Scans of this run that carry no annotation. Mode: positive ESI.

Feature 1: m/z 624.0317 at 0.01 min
  [477.9867,4]
  [540.0045,12]
  [622.0284,100]

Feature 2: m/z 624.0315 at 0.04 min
  [477.9881,5]
  [540.0040,12]
  [558.0140,4]
  [622.0281,100]

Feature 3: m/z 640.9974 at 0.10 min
  [188.0296,30]
  [189.1064,32]
  [297.8065,29]
  [343.9984,32]
  [408.7409,31]
  [422.8466,28]
  [463.4190,30]
  [480.4964,31]
  [553.9547,33]
  [558.8604,27]
  [581.9965,29]
  [597.9644,31]
  [602.0291,100]
  [622.0316,35]

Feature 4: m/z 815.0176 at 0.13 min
  [131.0051,14]
  [193.9947,33]
  [194.9822,18]
  [196.9755,12]
  [207.2193,14]
  [212.0126,15]
  [368.8414,13]
  [617.0750,13]
  [617.5399,14]
  [622.0291,20]
  [643.9995,18]
  [722.9688,100]
  [723.9698,16]
  [740.9822,24]

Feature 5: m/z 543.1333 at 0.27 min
  [122.9254,100]
  [124.9236,22]
  [179.9833,4]
  [191.9842,5]
  [206.8867,96]
  [208.0108,5]
  [208.8846,18]
  [212.8506,9]
  [261.9291,11]
  [289.9231,6]
  [290.8466,18]
  [543.1292,19]

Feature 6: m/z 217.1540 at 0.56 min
  [108.0444,59]
  [112.0744,51]
  [120.0863,47]
  [133.0634,53]
  [145.0805,62]
  [146.0962,83]
  [148.0610,84]
  [157.0743,49]
  [160.0767,100]
  [162.1028,48]
  [171.0898,74]
  [173.0826,50]
  [188.0727,77]
  [215.1371,62]

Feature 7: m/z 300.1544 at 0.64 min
  [114.0646,31]
  [126.0929,34]
  [144.1025,50]
  [148.0749,27]
  [154.0941,45]
  [166.0946,30]
  [182.0917,48]
  [209.1249,31]
  [213.0835,41]
  [226.1060,28]
  [229.1320,45]
  [242.1244,44]
  [282.1443,56]
  [300.1532,100]

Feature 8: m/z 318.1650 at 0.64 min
  [101.0613,34]
  [144.0655,51]
  [146.0930,30]
  [155.1181,31]
  [156.1007,38]
  [172.0922,32]
  [173.1296,32]
  [174.1072,37]
  [182.0946,31]
  [194.0958,35]
  [198.0836,30]
  [272.1262,55]
  [316.1913,30]
  [318.1620,100]

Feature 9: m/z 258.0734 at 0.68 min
  [101.0629,39]
  [140.1073,87]
  [146.0903,40]
  [166.0892,45]
  [178.0605,39]
  [194.1188,100]
  [196.1463,42]
  [197.1281,76]
  [200.1039,52]
  [214.1401,39]
  [215.0824,53]
  [238.1128,40]
  [242.1493,54]
  [243.1251,42]

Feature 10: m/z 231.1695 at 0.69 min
  [144.0813,5]
  [166.1217,5]
  [172.0748,14]
  [182.0577,5]
  [184.1339,11]
  [199.0637,4]
  [200.0698,35]
  [201.0722,7]
  [214.0844,7]
  [215.0943,100]
  [216.0956,15]

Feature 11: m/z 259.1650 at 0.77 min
  [108.0830,18]
  [140.0714,16]
  [152.1050,18]
  [158.0928,20]
  [159.1129,20]
  [168.0797,29]
  [170.0808,28]
  [175.0859,18]
  [182.0838,19]
  [197.1280,25]
  [198.1046,17]
  [200.1039,19]
  [242.1166,17]
  [259.1642,100]

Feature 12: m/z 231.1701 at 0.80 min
  [112.0741,10]
  [116.0718,11]
  [133.0758,10]
  [166.1227,29]
  [167.1253,10]
  [172.0759,13]
  [184.1332,50]
  [186.0910,12]
  [188.0730,10]
  [198.1222,10]
  [200.0692,42]
  [215.0526,10]
  [215.0939,100]
  [216.0950,22]

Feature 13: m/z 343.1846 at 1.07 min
  [116.0710,7]
  [180.1016,10]
  [186.0924,9]
  [208.0952,8]
  [211.0814,8]
  [223.1054,16]
  [231.1704,9]
  [241.1185,11]
  [243.1310,9]
  [271.1327,8]
  [284.1273,7]
  [285.1344,19]
  [341.1770,10]
  [343.1843,100]

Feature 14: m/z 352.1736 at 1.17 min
  [136.0778,28]
  [148.0767,24]
  [152.0720,25]
  [154.0896,26]
  [180.0992,30]
  [182.1139,26]
  [209.0965,25]
  [218.1179,26]
  [220.1174,26]
  [236.1265,29]
  [295.1756,26]
  [334.1607,30]
  [350.1734,45]
  [352.1772,100]

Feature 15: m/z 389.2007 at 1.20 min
  [127.0055,20]
  [145.0181,24]
  [151.0786,27]
  [152.0716,28]
  [156.1002,50]
  [163.0275,19]
  [188.0921,24]
  [192.0627,29]
  [207.0770,21]
  [209.0958,28]
  [299.1704,82]
  [387.1477,21]
  [387.1949,22]
  [389.2009,100]

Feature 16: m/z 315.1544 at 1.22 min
  [95.0588,49]
  [101.0604,82]
  [136.0786,48]
  [179.0004,64]
  [184.0028,57]
  [192.0999,48]
  [202.0142,55]
  [208.0921,56]
  [249.0431,46]
  [250.0901,44]
  [254.1022,61]
  [260.0910,44]
  [271.1664,58]
  [313.1747,100]

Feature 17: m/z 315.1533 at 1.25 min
  [156.1004,40]
  [160.9890,40]
  [178.9984,43]
  [182.0814,33]
  [190.0880,33]
  [200.0904,33]
  [208.0931,52]
  [217.0938,35]
  [260.0880,44]
  [271.1622,71]
  [278.1002,46]
  [298.1252,36]
  [313.1752,79]
  [315.1487,100]

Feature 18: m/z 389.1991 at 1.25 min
  [127.0069,29]
  [138.0569,13]
  [145.0179,24]
  [152.0727,14]
  [156.1048,25]
  [182.0909,13]
  [192.0675,13]
  [194.0860,14]
  [215.0595,13]
  [231.0883,15]
  [299.1704,58]
  [370.1491,21]
  [387.1802,27]
  [389.2003,100]

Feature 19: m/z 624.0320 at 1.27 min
  [477.9872,5]
  [540.0040,12]
  [622.0288,100]

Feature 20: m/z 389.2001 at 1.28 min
  [156.1003,24]
  [182.0938,24]
  [188.0908,14]
  [189.0929,14]
  [198.1114,24]
  [200.1054,14]
  [208.0575,15]
  [211.1143,14]
  [227.0475,15]
  [235.0586,14]
  [299.1666,66]
  [343.1230,15]
  [387.1844,19]
  [389.1990,100]

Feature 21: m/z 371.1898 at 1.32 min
  [110.0711,5]
  [138.0907,6]
  [144.0803,9]
  [147.0785,5]
  [167.0335,5]
  [186.0825,5]
  [200.0996,6]
  [212.1008,7]
  [216.0979,5]
  [242.1161,5]
  [268.1259,5]
  [283.1366,10]
  [311.1666,5]
  [371.1901,100]

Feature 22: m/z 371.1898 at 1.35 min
  [130.0476,5]
  [146.1001,6]
  [147.0800,7]
  [177.0613,6]
  [194.0899,6]
  [212.1041,7]
  [218.0786,8]
  [230.1100,6]
  [236.0868,6]
  [283.1365,12]
  [311.1677,6]
  [352.1690,5]
  [369.1932,9]
  [371.1906,100]

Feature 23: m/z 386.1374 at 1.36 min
  [110.0723,15]
  [112.0785,11]
  [140.0520,13]
  [144.0790,10]
  [156.1009,19]
  [182.0628,19]
  [196.0964,12]
  [198.1087,16]
  [211.1167,10]
  [236.0859,9]
  [299.1702,25]
  [341.1782,14]
  [368.1320,14]
  [386.1356,100]

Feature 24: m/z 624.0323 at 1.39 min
  [477.9869,4]
  [540.0053,11]
  [558.0145,4]
  [622.0289,100]

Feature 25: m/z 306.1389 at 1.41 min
  [122.0233,30]
  [160.0752,47]
  [163.0363,34]
  [176.0690,40]
  [184.0978,45]
  [188.0707,100]
  [206.0786,44]
  [207.1137,41]
  [222.0055,31]
  [246.1334,40]
  [258.1162,33]
  [260.0928,32]
  [304.1207,36]
  [304.1516,56]

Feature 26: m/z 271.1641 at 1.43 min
  [110.1005,11]
  [112.0772,11]
  [120.0681,10]
  [127.0436,11]
  [128.1451,10]
  [134.0605,9]
  [136.0771,14]
  [137.0806,9]
  [152.0688,14]
  [154.0838,15]
  [171.1133,17]
  [186.0890,12]
  [269.1478,21]
  [271.1636,100]

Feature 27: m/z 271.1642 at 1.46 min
  [93.0571,17]
  [108.0794,19]
  [109.0805,9]
  [120.0716,9]
  [135.0499,9]
  [136.0756,22]
  [154.0835,16]
  [171.1137,14]
  [186.0926,17]
  [222.0097,9]
  [227.1177,12]
  [228.1035,9]
  [269.1409,9]
  [271.1630,100]

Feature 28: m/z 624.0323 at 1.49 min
  [477.9864,5]
  [540.0042,11]
  [558.0148,5]
  [622.0281,100]

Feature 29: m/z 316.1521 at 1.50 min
  [136.0769,26]
  [167.0901,23]
  [184.0757,38]
  [185.0840,49]
  [186.0920,33]
  [190.0849,22]
  [198.0908,26]
  [216.0996,26]
  [266.0764,25]
  [271.1649,23]
  [284.1286,28]
  [285.1360,53]
  [314.1484,23]
  [316.1544,100]

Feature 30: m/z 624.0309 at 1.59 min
  [477.9878,4]
  [540.0051,11]
  [622.0284,100]

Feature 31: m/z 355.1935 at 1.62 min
  [112.0765,13]
  [146.0931,14]
  [150.0897,8]
  [152.1064,19]
  [192.1039,10]
  [207.0795,8]
  [211.1147,10]
  [218.1162,11]
  [236.1292,9]
  [243.1203,8]
  [255.1497,13]
  [337.1868,14]
  [353.1717,13]
  [355.1959,100]

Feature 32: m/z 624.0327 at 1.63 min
  [477.9883,5]
  [540.0038,11]
  [622.0281,100]

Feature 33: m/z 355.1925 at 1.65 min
  [112.0740,10]
  [116.0708,7]
  [140.0724,7]
  [152.1061,9]
  [163.0781,7]
  [164.0712,8]
  [184.0727,6]
  [190.0969,6]
  [208.0980,6]
  [210.1073,12]
  [237.1268,7]
  [337.1839,12]
  [353.1778,10]
  [355.1955,100]

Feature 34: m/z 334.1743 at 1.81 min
  [120.0831,39]
  [153.0898,33]
  [162.0549,63]
  [190.0876,32]
  [199.0960,45]
  [200.1012,100]
  [202.0168,36]
  [207.1150,35]
  [220.1083,38]
  [246.0071,36]
  [264.0185,44]
  [271.1624,33]
  [332.1664,39]
  [334.1706,43]

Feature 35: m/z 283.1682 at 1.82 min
  [110.0586,65]
  [110.0722,75]
  [123.0933,89]
  [124.0760,69]
  [162.0543,77]
  [165.0524,98]
  [165.1021,69]
  [175.1223,90]
  [181.1353,100]
  [183.1140,69]
  [236.0898,72]
  [239.1340,84]
  [265.1221,88]
  [266.1436,70]

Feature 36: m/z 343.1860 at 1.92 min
  [120.0792,14]
  [124.0755,16]
  [138.0891,15]
  [163.0382,15]
  [164.0727,17]
  [178.0961,17]
  [183.0628,60]
  [200.1337,25]
  [207.0785,16]
  [208.0972,16]
  [215.0736,14]
  [325.1746,16]
  [341.2050,41]
  [343.1858,100]

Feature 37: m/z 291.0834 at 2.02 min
  [107.0559,27]
  [119.0506,29]
  [134.0576,25]
  [137.0251,27]
  [139.0389,33]
  [147.0435,52]
  [167.0804,29]
  [189.1015,33]
  [199.0260,26]
  [207.1116,100]
  [217.0386,31]
  [218.1192,27]
  [230.0807,33]
  [272.0924,40]

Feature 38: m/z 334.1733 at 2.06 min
  [120.0819,26]
  [159.0891,28]
  [164.0732,47]
  [182.0934,26]
  [187.0867,28]
  [199.0964,90]
  [200.1008,38]
  [204.1012,26]
  [217.0387,25]
  [232.0957,42]
  [273.1189,27]
  [307.1302,32]
  [316.1583,27]
  [334.1740,100]

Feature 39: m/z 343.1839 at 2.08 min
  [152.0699,14]
  [156.1006,19]
  [164.0688,38]
  [182.0811,14]
  [183.0607,32]
  [185.0894,17]
  [201.1227,22]
  [224.0893,35]
  [227.0635,15]
  [297.1772,14]
  [299.1641,14]
  [341.1805,20]
  [341.2003,15]
  [343.1861,100]

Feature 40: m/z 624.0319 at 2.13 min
  [477.9867,5]
  [540.0042,13]
  [558.0127,4]
  [622.0281,100]

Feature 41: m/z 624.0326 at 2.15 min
  [477.9892,4]
  [540.0041,12]
  [622.0286,100]

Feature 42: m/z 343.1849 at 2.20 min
  [101.0624,9]
  [114.1043,9]
  [136.1104,7]
  [138.0902,7]
  [164.0693,7]
  [180.1030,11]
  [186.1149,9]
  [196.0964,9]
  [216.1199,7]
  [223.1070,8]
  [226.1043,7]
  [244.2127,9]
  [341.1690,15]
  [343.1841,100]

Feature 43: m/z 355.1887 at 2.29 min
  [101.0590,39]
  [136.0762,46]
  [176.0727,35]
  [179.0796,22]
  [192.1065,24]
  [194.1192,23]
  [195.1125,21]
  [205.0708,21]
  [210.1197,27]
  [225.1185,32]
  [240.1302,21]
  [253.1213,20]
  [353.1603,30]
  [355.1925,100]

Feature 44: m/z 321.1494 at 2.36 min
  [135.0654,25]
  [136.0740,25]
  [145.0287,58]
  [164.0688,37]
  [177.0551,100]
  [189.0546,46]
  [203.0911,68]
  [219.1087,26]
  [221.0981,54]
  [230.1180,25]
  [276.1309,26]
  [303.1449,33]
  [304.1242,26]
  [321.1534,94]

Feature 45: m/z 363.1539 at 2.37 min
  [137.0245,33]
  [152.0720,20]
  [163.0397,42]
  [167.0833,21]
  [187.0378,29]
  [191.0355,21]
  [255.0674,21]
  [263.1036,32]
  [265.0477,26]
  [283.0569,39]
  [301.1497,21]
  [317.1474,23]
  [361.1726,30]
  [363.1541,100]

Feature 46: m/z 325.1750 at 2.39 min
  [101.0618,23]
  [117.0336,23]
  [136.0754,55]
  [164.0715,62]
  [164.1055,25]
  [177.0550,29]
  [179.1201,29]
  [182.1156,46]
  [192.0985,27]
  [207.1118,74]
  [210.1110,71]
  [307.1717,24]
  [323.1877,21]
  [325.1793,100]

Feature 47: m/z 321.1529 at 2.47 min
  [134.0304,10]
  [135.0677,18]
  [160.0760,11]
  [177.0554,15]
  [185.0846,16]
  [203.0927,100]
  [204.0951,12]
  [219.1125,21]
  [221.1012,39]
  [275.1413,9]
  [301.1557,9]
  [303.1465,22]
  [319.1664,25]
  [321.1540,79]

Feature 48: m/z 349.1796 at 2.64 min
  [129.1042,7]
  [131.0606,7]
  [149.0730,8]
  [156.1056,8]
  [186.0925,7]
  [203.0809,8]
  [222.1125,7]
  [231.1122,13]
  [233.1311,8]
  [249.1194,9]
  [275.1366,7]
  [283.1134,7]
  [333.1496,9]
  [349.1806,100]

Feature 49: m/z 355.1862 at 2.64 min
  [138.0531,10]
  [192.0593,9]
  [192.1018,12]
  [210.1116,9]
  [211.1059,10]
  [237.1232,12]
  [238.1051,13]
  [249.1262,10]
  [291.1689,10]
  [308.1918,14]
  [336.1166,10]
  [336.2133,10]
  [337.1802,9]
  [355.1856,100]

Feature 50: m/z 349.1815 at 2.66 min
  [136.0744,7]
  [149.0720,6]
  [160.0752,7]
  [166.0869,10]
  [175.0888,7]
  [188.1125,7]
  [196.0981,7]
  [207.0650,6]
  [231.1103,9]
  [232.0982,6]
  [233.1275,10]
  [249.1203,16]
  [250.1297,8]
  [349.1801,100]

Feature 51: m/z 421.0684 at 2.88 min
  [134.0603,42]
  [146.0598,75]
  [188.0734,62]
  [195.1080,45]
  [208.0949,72]
  [214.0818,46]
  [230.0105,70]
  [231.1111,58]
  [247.1009,46]
  [248.0215,100]
  [308.0594,56]
  [353.0542,49]
  [404.2134,45]
  [419.1793,52]

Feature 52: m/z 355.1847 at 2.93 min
  [130.0844,73]
  [137.0746,42]
  [164.0718,46]
  [191.0728,47]
  [192.1034,45]
  [198.1139,51]
  [208.0982,70]
  [210.1133,96]
  [211.1173,50]
  [238.1067,74]
  [239.1093,52]
  [256.1093,46]
  [353.1675,72]
  [355.1852,100]

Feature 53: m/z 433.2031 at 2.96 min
  [99.0896,6]
  [110.0712,7]
  [123.0478,7]
  [134.0591,7]
  [175.1079,7]
  [186.0921,6]
  [188.0739,7]
  [231.1145,8]
  [248.0236,7]
  [388.1410,8]
  [416.2133,6]
  [431.1826,7]
  [431.2519,6]
  [433.2043,100]

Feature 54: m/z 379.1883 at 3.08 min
  [120.0818,58]
  [141.1016,33]
  [166.0896,44]
  [169.0969,39]
  [186.1240,49]
  [205.0933,29]
  [261.0878,40]
  [261.1210,58]
  [265.1177,27]
  [279.0961,36]
  [279.1329,28]
  [377.1722,94]
  [377.2124,34]
  [379.1854,100]

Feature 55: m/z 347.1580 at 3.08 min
  [120.0792,96]
  [137.0280,51]
  [146.0972,49]
  [159.0327,69]
  [200.0913,58]
  [209.1050,80]
  [228.1010,61]
  [248.1371,66]
  [249.1251,63]
  [255.1110,54]
  [269.0899,55]
  [329.1428,100]
  [345.1447,76]
  [345.2020,71]

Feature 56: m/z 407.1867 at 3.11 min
  [138.0560,28]
  [182.0841,23]
  [193.0979,31]
  [222.1124,31]
  [241.1268,24]
  [243.1085,29]
  [250.1085,27]
  [261.1237,26]
  [263.1347,23]
  [350.1846,25]
  [361.2254,44]
  [362.1689,25]
  [405.2047,29]
  [407.1917,100]

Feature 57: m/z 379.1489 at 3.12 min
  [120.0809,68]
  [122.0589,45]
  [182.0804,85]
  [251.1010,45]
  [261.0860,96]
  [261.1229,90]
  [277.1215,46]
  [278.1410,45]
  [279.0947,75]
  [279.1331,100]
  [359.1685,51]
  [361.1390,56]
  [377.1741,91]
  [377.2034,84]

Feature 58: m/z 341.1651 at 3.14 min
  [116.0700,76]
  [137.0719,52]
  [144.0790,49]
  [150.0971,54]
  [164.0685,57]
  [177.1053,54]
  [178.0895,50]
  [180.1018,75]
  [191.0800,61]
  [198.0197,84]
  [198.0851,49]
  [207.1118,100]
  [237.0867,56]
  [297.1122,93]

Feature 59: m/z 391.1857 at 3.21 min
  [136.0776,2]
  [164.0700,2]
  [170.1163,3]
  [173.0704,7]
  [245.1275,6]
  [273.1226,55]
  [274.1248,13]
  [275.1283,2]
  [291.1336,14]
  [292.1353,3]
  [373.1790,2]
  [391.1844,100]

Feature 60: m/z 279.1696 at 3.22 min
  [120.0807,84]
  [141.0673,42]
  [149.1067,100]
  [161.0973,48]
  [162.0914,42]
  [178.0878,48]
  [180.0649,63]
  [190.0840,45]
  [207.1221,60]
  [218.1514,65]
  [221.1282,60]
  [233.1252,46]
  [235.1419,44]
  [279.1665,54]

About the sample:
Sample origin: Homo sapiens
Acquired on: maXis
This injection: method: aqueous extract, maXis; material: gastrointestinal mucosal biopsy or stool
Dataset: Human dataset
Keywords: Human, Gastrointestinal tract
Repository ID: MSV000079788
